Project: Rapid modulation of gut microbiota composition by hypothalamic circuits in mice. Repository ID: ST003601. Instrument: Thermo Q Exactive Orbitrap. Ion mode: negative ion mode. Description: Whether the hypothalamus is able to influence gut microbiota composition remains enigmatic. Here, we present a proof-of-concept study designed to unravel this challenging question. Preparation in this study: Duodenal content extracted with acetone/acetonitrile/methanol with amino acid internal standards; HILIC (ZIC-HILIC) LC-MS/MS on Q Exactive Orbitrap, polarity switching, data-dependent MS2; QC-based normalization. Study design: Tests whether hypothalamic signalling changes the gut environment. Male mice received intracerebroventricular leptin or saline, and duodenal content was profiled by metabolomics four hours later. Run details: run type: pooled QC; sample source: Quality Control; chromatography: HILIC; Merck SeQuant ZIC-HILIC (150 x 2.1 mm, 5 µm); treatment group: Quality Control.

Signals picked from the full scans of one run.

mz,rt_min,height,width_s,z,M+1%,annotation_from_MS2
91.004,0.46,6.8e7,23,1,0,
146.967,0.51,7.3e6,23,-,-,
86.000,0.51,1.2e6,26,-,-,
160.843,0.57,1.8e6,33,-,-,
91.004,0.73,7.1e7,20,-,-,
61.988,0.73,6.3e6,20,-,-,
68.996,0.73,1.0e6,13,-,-,
91.004,0.84,6.7e7,16,-,-,
465.305,0.84,3.4e7,10,1,30,
265.148,0.84,1.2e7,10,-,-,
293.179,0.84,3.7e6,13,-,-,
303.233,0.90,2.1e6,10,-,-,
311.223,0.95,4.7e6,13,-,-,
399.276,0.95,4.0e6,17,-,-,
295.228,0.95,2.2e6,17,-,-,
389.247,0.95,1.4e6,13,-,-,
453.286,1.01,9.4e6,17,-,-,cholic acid; C24H40O5 [M+HCOO]-
451.270,1.01,1.8e6,17,-,-,
321.211,1.01,1.0e6,17,-,-,
498.290,1.06,5.7e7,13,1,28,
512.269,1.06,3.5e7,10,1,28,C26H42NO7S-
496.273,1.06,6.2e6,10,1,28,
277.123,1.06,1.1e6,13,1,9,
121.031,1.17,9.8e5,13,-,-,
340.119,1.17,9.7e5,17,1,11,C19H18NO5-
451.270,1.23,3.0e6,10,1,26,
221.013,1.23,1.6e6,14,-,-,
125.930,1.23,1.5e6,10,-,-,
182.989,1.28,1.3e8,20,1,3,
228.994,1.28,7.5e7,20,1,4,
61.988,1.28,9.6e6,17,-,-,
514.284,1.28,8.4e6,13,1,28,
437.291,1.28,3.6e6,13,-,-,C25H41O6-
132.993,1.28,2.4e6,23,-,-,
245.984,1.28,1.6e6,13,-,-,
166.995,1.28,1.1e6,17,-,-,
117.057,1.34,6.6e7,13,-,-,
129.057,1.34,6.1e7,10,-,-,
172.099,1.34,3.2e7,13,-,-,
103.041,1.34,8.1e6,10,1,4,
187.098,1.34,2.1e6,13,-,-,
124.956,1.34,2.0e6,13,-,-,
112.956,1.34,1.3e6,10,-,-,
373.260,1.34,1.0e6,13,-,-,
96.961,1.34,1.0e6,13,-,-,
143.036,1.34,9.9e5,27,-,-,
158.083,1.40,4.4e6,13,-,-,
145.052,1.40,1.9e6,13,-,-,
293.179,1.40,1.5e6,10,-,-,
375.275,1.40,1.0e6,13,-,-,
465.305,1.45,3.2e7,10,-,-,
222.027,1.45,3.1e7,20,-,-,
190.055,1.45,1.5e7,13,-,-,
451.270,1.45,3.9e6,13,1,26,C25H39O7-
202.109,1.45,3.6e6,10,-,-,
144.068,1.45,1.1e6,20,-,-,
112.987,1.51,2.6e8,13,1,2,
135.972,1.51,3.4e7,10,1,1,
206.013,1.51,3.0e7,10,-,-,
89.023,1.51,5.0e6,13,-,-,
453.286,1.51,5.0e6,13,1,25,
217.066,1.51,4.9e6,13,-,-,
91.029,1.51,4.3e6,16,-,-,
124.956,1.51,2.2e6,10,-,-,
296.981,1.51,2.0e6,13,-,-,
321.210,1.51,1.9e6,13,-,-,
407.280,1.51,1.3e6,10,-,-,
230.998,1.51,1.3e6,13,-,-,
178.052,1.51,1.0e6,16,-,-,
385.223,1.56,2.7e7,10,-,-,
130.052,1.56,1.2e7,10,-,-,
273.020,1.56,1.2e7,16,1,6,
135.031,1.56,7.4e6,13,-,-,
131.036,1.56,6.1e6,10,-,-,
129.021,1.56,3.0e6,23,-,-,
147.067,1.56,2.1e6,10,-,-,
255.010,1.56,1.8e6,16,1,8,
165.020,1.56,1.4e6,13,-,-,
115.041,1.61,2.9e6,16,-,-,
91.029,1.61,1.9e6,19,-,-,
162.024,1.61,1.9e6,13,-,-,
363.018,1.61,1.2e6,16,-,-,
736.520,1.61,1.2e6,10,1,49,
337.039,1.67,1.5e7,13,1,16,
253.018,1.67,2.6e6,13,-,-,
126.937,1.67,1.3e6,56,-,-,
219.015,1.67,1.2e6,13,-,-,
204.982,1.67,9.4e5,13,-,-,
89.022,1.67,9.4e5,10,-,-,
89.025,1.72,2.4e8,23,-,-,
321.044,1.72,3.7e7,13,1,15,
218.104,1.72,3.5e7,13,1,9,
163.026,1.72,5.8e6,10,-,-,
281.099,1.72,4.1e6,13,-,-,
254.080,1.72,4.0e6,13,-,-,
333.007,1.72,3.1e6,13,-,-,C15H9O7S-
426.195,1.72,1.1e6,13,1,27,
256.077,1.72,1.1e6,13,-,-,
464.302,1.78,1.2e6,10,-,-,
115.005,1.83,5.6e6,10,-,-,
